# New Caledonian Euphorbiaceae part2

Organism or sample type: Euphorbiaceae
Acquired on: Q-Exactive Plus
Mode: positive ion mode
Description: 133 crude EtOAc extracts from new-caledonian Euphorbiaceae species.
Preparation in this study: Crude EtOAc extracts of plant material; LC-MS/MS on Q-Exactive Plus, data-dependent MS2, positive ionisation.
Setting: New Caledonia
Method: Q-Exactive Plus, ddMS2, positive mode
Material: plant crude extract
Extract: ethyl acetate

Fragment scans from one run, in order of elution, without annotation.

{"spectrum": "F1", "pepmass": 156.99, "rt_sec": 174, "msms": [[61.011, 4], [74.938, 11], [78.997, 16], [92.948, 4], [97.008, 29], [106.992, 95], [115.964, 38], [116.005, 5], [125.002, 100], [126.955, 6], [133.974, 6]]}

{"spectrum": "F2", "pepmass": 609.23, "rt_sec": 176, "msms": [[88.900, 4], [114.091, 9], [175.037, 11], [240.852, 4], [246.871, 5], [363.124, 6], [381.130, 5], [382.136, 21], [383.146, 8], [394.137, 34], [397.124, 21], [411.138, 5], [412.148, 100], [413.151, 8], [425.156, 8]]}

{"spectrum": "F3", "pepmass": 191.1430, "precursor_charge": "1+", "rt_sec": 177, "msms": [[67.055, 11], [71.050, 29], [85.065, 12], [93.070, 14], [95.086, 11], [105.070, 18], [105.963, 13], [107.086, 59], [109.101, 61], [121.065, 11], [121.101, 46], [123.080, 15], [131.085, 38], [133.101, 35], [135.080, 37], [145.101, 13], [147.117, 20], [149.096, 12], [149.132, 17], [150.951, 12], [173.132, 49], [191.143, 100]]}

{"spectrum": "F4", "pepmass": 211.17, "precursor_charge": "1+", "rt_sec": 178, "msms": [[67.055, 10], [69.070, 18], [81.070, 18], [83.050, 12], [83.086, 11], [93.070, 9], [95.086, 35], [107.086, 18], [109.065, 19], [109.101, 100], [119.086, 19], [121.101, 12], [123.080, 12], [123.117, 12], [133.101, 21], [135.117, 73], [137.096, 17], [151.112, 10], [151.148, 13], [175.148, 18], [188.925, 11], [193.159, 12]]}

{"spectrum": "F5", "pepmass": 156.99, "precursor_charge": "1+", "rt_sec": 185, "msms": [[74.938, 13], [78.997, 16], [92.948, 4], [97.008, 29], [106.992, 94], [115.964, 43], [116.005, 5], [125.002, 100], [126.955, 5], [133.974, 7]]}

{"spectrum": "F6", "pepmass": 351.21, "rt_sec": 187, "msms": [[158.096, 45], [180.102, 100], [181.105, 5], [351.207, 17]]}

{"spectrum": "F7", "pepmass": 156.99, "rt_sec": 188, "msms": [[53.940, 4], [61.011, 4], [74.938, 13], [78.997, 16], [92.948, 4], [97.008, 32], [106.992, 98], [115.964, 44], [116.005, 5], [125.002, 100], [126.955, 5], [133.974, 8]]}

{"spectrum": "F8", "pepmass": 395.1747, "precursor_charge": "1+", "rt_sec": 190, "msms": [[98.097, 100], [182.154, 16], [311.117, 52], [312.119, 5]]}

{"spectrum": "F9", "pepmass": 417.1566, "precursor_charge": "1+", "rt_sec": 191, "msms": [[54.895, 1], [73.910, 1], [98.097, 18], [167.070, 10], [173.059, 2], [181.049, 7], [182.154, 10], [235.127, 2], [236.009, 4], [417.156, 100]]}

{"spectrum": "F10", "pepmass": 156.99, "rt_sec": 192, "msms": [[74.938, 13], [78.997, 17], [92.948, 5], [97.008, 30], [106.992, 97], [115.964, 46], [125.002, 100], [126.955, 6], [133.975, 7]]}

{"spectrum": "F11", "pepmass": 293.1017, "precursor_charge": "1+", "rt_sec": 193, "msms": [[55.055, 12], [83.050, 64], [105.034, 100], [111.044, 38]]}

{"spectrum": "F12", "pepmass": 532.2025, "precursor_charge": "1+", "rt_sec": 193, "msms": [[65.051, 26], [69.034, 6], [83.050, 100], [85.029, 16], [97.029, 5], [99.044, 8], [103.082, 4], [105.034, 76], [109.029, 70], [111.044, 75], [127.039, 36], [139.039, 5], [145.050, 6], [233.081, 25]]}

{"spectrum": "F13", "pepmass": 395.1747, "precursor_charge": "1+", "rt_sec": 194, "msms": [[98.097, 100], [182.154, 17], [311.117, 52], [312.120, 5]]}

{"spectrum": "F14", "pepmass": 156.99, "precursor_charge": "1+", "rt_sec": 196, "msms": [[74.938, 13], [78.997, 19], [97.008, 32], [106.992, 97], [115.964, 44], [125.002, 100], [126.955, 6], [133.975, 7]]}

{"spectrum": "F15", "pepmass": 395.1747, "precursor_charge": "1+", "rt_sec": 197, "msms": [[98.097, 100], [182.154, 18], [311.117, 48], [312.119, 4]]}

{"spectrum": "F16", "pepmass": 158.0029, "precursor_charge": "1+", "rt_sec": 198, "msms": [[55.935, 29], [72.938, 5], [74.938, 4], [78.997, 19], [88.969, 5], [90.948, 6], [97.008, 27], [106.992, 100], [107.951, 5], [115.964, 11], [117.960, 7], [125.002, 84], [128.951, 38], [135.945, 19], [146.961, 9], [153.956, 5]]}

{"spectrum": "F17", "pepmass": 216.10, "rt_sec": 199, "msms": [[61.011, 12], [121.065, 96], [122.068, 5], [139.000, 9], [157.011, 100], [174.984, 5], [188.106, 8]]}

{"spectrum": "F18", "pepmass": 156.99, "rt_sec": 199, "msms": [[74.938, 13], [78.997, 17], [92.948, 4], [97.008, 29], [106.992, 96], [115.964, 46], [125.002, 100], [126.955, 6], [133.974, 8]]}

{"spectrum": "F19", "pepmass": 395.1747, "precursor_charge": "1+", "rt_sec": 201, "msms": [[98.097, 100], [99.100, 4], [182.154, 18], [311.117, 50], [312.120, 5]]}

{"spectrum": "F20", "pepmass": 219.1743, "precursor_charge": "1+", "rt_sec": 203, "msms": [[71.050, 16], [81.070, 26], [93.070, 21], [95.086, 15], [105.070, 44], [107.086, 21], [109.101, 13], [119.086, 15], [121.101, 15], [125.096, 18], [131.085, 12], [133.101, 100], [134.956, 25], [145.101, 24], [147.117, 14], [150.951, 21], [159.006, 25], [159.117, 22], [161.132, 12], [192.962, 22], [201.163, 16], [219.174, 37]]}

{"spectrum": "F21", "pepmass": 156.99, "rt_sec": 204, "msms": [[74.938, 13], [78.997, 17], [92.948, 4], [97.008, 30], [106.992, 96], [115.964, 44], [125.003, 100], [126.955, 5], [133.975, 8]]}

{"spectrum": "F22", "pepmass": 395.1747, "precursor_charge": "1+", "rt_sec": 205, "msms": [[64.952, 4], [98.097, 100], [182.154, 15], [311.117, 48]]}

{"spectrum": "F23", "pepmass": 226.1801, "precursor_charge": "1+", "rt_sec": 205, "msms": [[55.055, 22], [57.070, 17], [67.055, 22], [69.070, 32], [71.086, 13], [81.070, 60], [83.086, 72], [93.070, 23], [95.086, 56], [97.065, 17], [97.101, 46], [100.076, 17], [107.086, 43], [109.101, 12], [111.081, 14], [114.091, 12], [121.101, 39], [124.112, 17], [163.148, 48], [180.174, 100], [181.159, 16], [226.180, 30]]}

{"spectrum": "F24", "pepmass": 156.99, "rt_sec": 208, "msms": [[74.938, 14], [78.997, 17], [92.948, 5], [97.008, 31], [106.992, 95], [115.964, 50], [125.002, 100], [126.955, 5], [133.974, 8]]}

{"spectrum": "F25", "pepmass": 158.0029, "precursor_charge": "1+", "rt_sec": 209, "msms": [[55.935, 27], [72.938, 5], [74.938, 4], [78.997, 19], [88.969, 5], [90.948, 6], [97.008, 25], [106.992, 100], [107.951, 6], [115.964, 11], [117.959, 7], [125.003, 83], [128.951, 35], [135.945, 17], [146.961, 8], [153.956, 5]]}

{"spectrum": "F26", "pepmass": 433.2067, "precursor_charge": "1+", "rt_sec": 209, "msms": [[55.055, 7], [83.050, 10], [111.044, 24], [127.075, 6], [155.070, 100], [156.073, 5], [173.081, 20], [217.107, 9]]}

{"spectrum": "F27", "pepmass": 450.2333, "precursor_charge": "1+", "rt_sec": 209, "msms": [[64.005, 5], [64.008, 14], [83.050, 5], [111.044, 14], [155.070, 100], [173.081, 25], [217.107, 15], [433.207, 5]]}

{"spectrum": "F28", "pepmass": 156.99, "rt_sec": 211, "msms": [[74.938, 15], [78.997, 17], [92.948, 4], [97.008, 30], [106.992, 97], [115.964, 46], [125.002, 100], [126.955, 5], [133.975, 9]]}

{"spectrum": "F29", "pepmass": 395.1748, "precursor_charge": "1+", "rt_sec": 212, "msms": [[98.097, 100], [182.154, 18], [311.117, 52], [312.120, 4]]}

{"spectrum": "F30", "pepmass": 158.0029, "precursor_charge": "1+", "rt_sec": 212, "msms": [[55.935, 28], [72.938, 4], [74.938, 4], [78.997, 20], [88.969, 5], [90.948, 6], [97.008, 24], [106.992, 100], [107.951, 6], [114.972, 4], [115.964, 12], [117.960, 8], [125.002, 83], [128.951, 36], [135.945, 17], [146.961, 8], [153.956, 5]]}

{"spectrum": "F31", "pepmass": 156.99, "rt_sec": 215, "msms": [[74.938, 15], [78.997, 17], [92.948, 4], [97.008, 29], [106.992, 99], [115.964, 50], [125.002, 100], [126.955, 5], [133.975, 7]]}

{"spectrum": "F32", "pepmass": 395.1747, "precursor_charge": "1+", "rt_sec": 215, "msms": [[98.097, 100], [182.153, 14], [311.117, 52]]}

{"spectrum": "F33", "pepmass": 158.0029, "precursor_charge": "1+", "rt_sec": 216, "msms": [[55.935, 25], [74.938, 4], [78.997, 19], [88.969, 4], [90.948, 6], [97.008, 25], [106.992, 100], [107.950, 5], [115.964, 11], [117.959, 7], [125.002, 80], [128.951, 35], [135.945, 16], [146.961, 8], [153.956, 5]]}

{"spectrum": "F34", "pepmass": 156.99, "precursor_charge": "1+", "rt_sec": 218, "msms": [[74.938, 15], [78.997, 18], [92.948, 5], [97.008, 32], [106.992, 95], [115.964, 49], [125.002, 100], [126.955, 5], [133.975, 8]]}

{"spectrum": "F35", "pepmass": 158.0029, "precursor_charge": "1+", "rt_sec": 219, "msms": [[55.935, 24], [74.938, 5], [78.997, 21], [88.969, 4], [90.948, 6], [97.008, 23], [106.992, 100], [107.951, 5], [115.964, 12], [117.960, 9], [125.003, 75], [128.951, 33], [135.945, 15], [146.961, 7]]}

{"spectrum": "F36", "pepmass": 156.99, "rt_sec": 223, "msms": [[74.938, 18], [78.998, 18], [92.949, 5], [97.008, 30], [106.992, 96], [115.964, 59], [125.003, 100], [126.956, 5], [133.975, 10]]}

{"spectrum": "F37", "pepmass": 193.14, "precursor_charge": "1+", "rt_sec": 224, "msms": [[100.076, 8], [119.049, 100], [120.053, 16], [193.142, 12]]}

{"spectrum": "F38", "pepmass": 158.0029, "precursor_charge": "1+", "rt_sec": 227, "msms": [[55.935, 23], [74.938, 5], [78.997, 19], [88.969, 4], [90.948, 5], [97.008, 24], [106.992, 100], [107.951, 5], [115.964, 13], [117.959, 9], [125.002, 81], [128.951, 32], [135.945, 16], [146.961, 7], [153.956, 4]]}

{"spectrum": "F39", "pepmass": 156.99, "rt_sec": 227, "msms": [[74.938, 16], [78.997, 17], [92.948, 5], [97.008, 30], [106.992, 96], [115.964, 54], [125.002, 100], [126.955, 5], [133.974, 9]]}

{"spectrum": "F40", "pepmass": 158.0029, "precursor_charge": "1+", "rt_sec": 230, "msms": [[55.935, 25], [74.938, 5], [78.997, 20], [88.969, 5], [90.948, 5], [97.008, 26], [106.992, 100], [107.951, 5], [115.964, 13], [117.960, 10], [125.003, 83], [128.951, 33], [135.945, 16], [146.961, 8], [153.956, 4]]}

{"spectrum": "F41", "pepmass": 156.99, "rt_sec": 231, "msms": [[74.938, 16], [78.997, 18], [92.948, 5], [97.008, 32], [106.992, 98], [115.964, 57], [125.002, 100], [126.955, 5], [133.974, 9]]}

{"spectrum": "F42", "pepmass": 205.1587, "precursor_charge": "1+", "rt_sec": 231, "msms": [[71.050, 17], [81.070, 11], [84.960, 9], [93.070, 10], [95.086, 22], [105.070, 23], [107.086, 13], [109.101, 10], [113.096, 17], [113.964, 7], [119.086, 10], [121.101, 11], [131.085, 14], [135.117, 6], [145.101, 24], [147.117, 35], [149.096, 18], [149.132, 6], [159.117, 7], [177.091, 14], [187.148, 46], [205.159, 100]]}

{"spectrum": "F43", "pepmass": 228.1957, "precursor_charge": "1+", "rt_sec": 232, "msms": [[55.055, 27], [57.070, 7], [65.912, 5], [67.055, 32], [69.070, 19], [81.070, 42], [83.086, 39], [85.065, 6], [93.070, 13], [95.086, 100], [96.089, 8], [97.065, 8], [97.101, 23], [107.086, 9], [109.101, 60], [111.080, 6], [119.086, 11], [123.117, 6], [133.101, 14], [142.950, 9], [175.148, 16], [212.065, 7]]}

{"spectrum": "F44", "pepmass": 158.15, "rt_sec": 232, "msms": [[55.935, 28], [72.938, 4], [78.997, 19], [88.969, 5], [90.948, 7], [97.008, 28], [102.092, 13], [106.992, 100], [107.951, 6], [117.960, 12], [125.003, 90], [128.951, 38], [135.945, 18], [146.961, 9], [153.956, 6], [158.154, 29]]}

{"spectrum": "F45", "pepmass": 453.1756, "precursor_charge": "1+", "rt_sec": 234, "msms": [[55.055, 9], [63.965, 5], [83.050, 16], [111.044, 23], [127.075, 8], [149.023, 32], [155.070, 96], [156.073, 5], [193.049, 100], [194.053, 7], [237.075, 31], [255.086, 16], [281.102, 22], [409.149, 4]]}

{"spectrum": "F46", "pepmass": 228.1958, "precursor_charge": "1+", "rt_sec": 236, "msms": [[55.055, 18], [57.070, 6], [67.055, 30], [69.070, 20], [81.070, 46], [83.086, 43], [85.065, 7], [93.070, 10], [95.086, 100], [97.101, 25], [105.070, 6], [107.086, 7], [109.101, 57], [111.081, 10], [119.085, 15], [123.117, 9], [133.101, 10], [137.096, 6], [142.950, 10], [147.117, 11], [175.148, 18]]}

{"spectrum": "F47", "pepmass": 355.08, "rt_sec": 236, "msms": [[65.940, 1], [299.091, 11], [308.900, 3], [311.055, 1], [312.062, 5], [327.086, 9], [340.057, 33], [341.062, 4], [355.081, 100]]}

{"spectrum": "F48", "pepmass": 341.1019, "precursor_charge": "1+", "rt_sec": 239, "msms": [[79.022, 1], [121.065, 1], [220.906, 1], [257.117, 2], [271.096, 10], [281.080, 3], [285.112, 2], [298.083, 2], [313.107, 3], [325.070, 2], [326.078, 27], [327.081, 3], [341.101, 100]]}

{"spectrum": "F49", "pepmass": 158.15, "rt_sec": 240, "msms": [[55.935, 24], [78.997, 19], [88.969, 4], [90.948, 5], [97.008, 26], [102.092, 8], [106.992, 100], [107.951, 5], [114.972, 4], [117.960, 12], [125.003, 86], [128.951, 33], [135.945, 17], [146.961, 8], [153.956, 5], [158.154, 19]]}

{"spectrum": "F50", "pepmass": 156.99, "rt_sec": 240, "msms": [[74.938, 18], [78.997, 18], [92.948, 6], [97.008, 32], [102.092, 5], [106.992, 98], [115.964, 58], [125.003, 100], [126.955, 4], [133.975, 10]]}

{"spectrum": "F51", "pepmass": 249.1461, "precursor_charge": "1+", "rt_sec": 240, "msms": [[80.024, 5], [175.109, 13], [203.938, 6], [208.943, 4], [217.120, 100], [218.123, 11], [226.954, 8]]}

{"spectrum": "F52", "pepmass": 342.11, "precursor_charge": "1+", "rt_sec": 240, "msms": [[79.022, 5], [253.085, 6], [257.117, 6], [266.057, 8], [271.096, 38], [272.099, 8], [281.080, 13], [285.112, 8], [298.083, 7], [313.106, 9], [325.070, 6], [326.078, 100], [327.081, 31]]}

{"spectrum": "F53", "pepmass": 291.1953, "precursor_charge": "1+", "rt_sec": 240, "msms": [[55.055, 39], [67.055, 33], [79.055, 45], [81.070, 61], [91.054, 35], [93.070, 48], [95.086, 30], [97.102, 43], [105.070, 40], [107.086, 47], [109.065, 40], [117.070, 40], [119.086, 100], [121.101, 32], [125.096, 33], [131.085, 51], [135.080, 62], [145.101, 64], [147.080, 76], [149.096, 34], [161.095, 34], [273.184, 33]]}

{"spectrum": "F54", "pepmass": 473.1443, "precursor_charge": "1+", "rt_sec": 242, "msms": [[133.029, 4], [149.023, 100], [150.027, 5], [175.039, 16], [193.049, 54], [194.053, 4], [219.066, 5], [341.065, 56], [342.069, 7], [359.076, 33], [385.091, 61], [386.094, 9], [429.118, 26], [430.121, 5], [473.144, 7]]}

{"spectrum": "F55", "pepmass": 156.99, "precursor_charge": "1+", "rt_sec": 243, "msms": [[74.938, 20], [78.997, 17], [92.948, 6], [97.008, 31], [106.992, 97], [115.964, 60], [125.003, 100], [126.955, 4], [133.975, 10]]}

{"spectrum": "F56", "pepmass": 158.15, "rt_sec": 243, "msms": [[55.935, 25], [72.938, 4], [76.933, 4], [78.997, 20], [88.969, 5], [90.948, 6], [97.008, 29], [102.092, 7], [106.992, 100], [107.951, 5], [114.972, 4], [117.960, 14], [125.003, 95], [128.951, 34], [135.945, 16], [146.961, 9], [153.956, 4], [158.154, 14]]}

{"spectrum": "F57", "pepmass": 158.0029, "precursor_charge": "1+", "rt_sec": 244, "msms": [[55.935, 22], [74.938, 6], [78.997, 21], [90.948, 5], [97.008, 23], [102.092, 5], [106.992, 100], [107.951, 4], [115.964, 15], [117.960, 10], [125.003, 76], [128.951, 29], [135.945, 13], [146.961, 6]]}

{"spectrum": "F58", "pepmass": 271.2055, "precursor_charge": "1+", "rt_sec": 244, "msms": [[71.050, 24], [81.070, 43], [95.086, 48], [105.070, 27], [107.086, 37], [109.101, 27], [119.086, 57], [121.101, 30], [131.086, 24], [133.101, 28], [145.101, 50], [147.117, 24], [149.096, 23], [157.101, 37], [159.117, 44], [171.117, 24], [197.132, 24], [201.163, 23], [211.148, 22], [213.164, 69], [253.195, 32], [271.206, 100]]}

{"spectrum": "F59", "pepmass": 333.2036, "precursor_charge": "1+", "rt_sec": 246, "msms": [[80.024, 5], [217.120, 10], [257.150, 5], [301.177, 100], [302.179, 11]]}

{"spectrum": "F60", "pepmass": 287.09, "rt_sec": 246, "msms": [[147.044, 75], [167.034, 100], [168.037, 5], [226.216, 58], [270.242, 7], [287.091, 42]]}
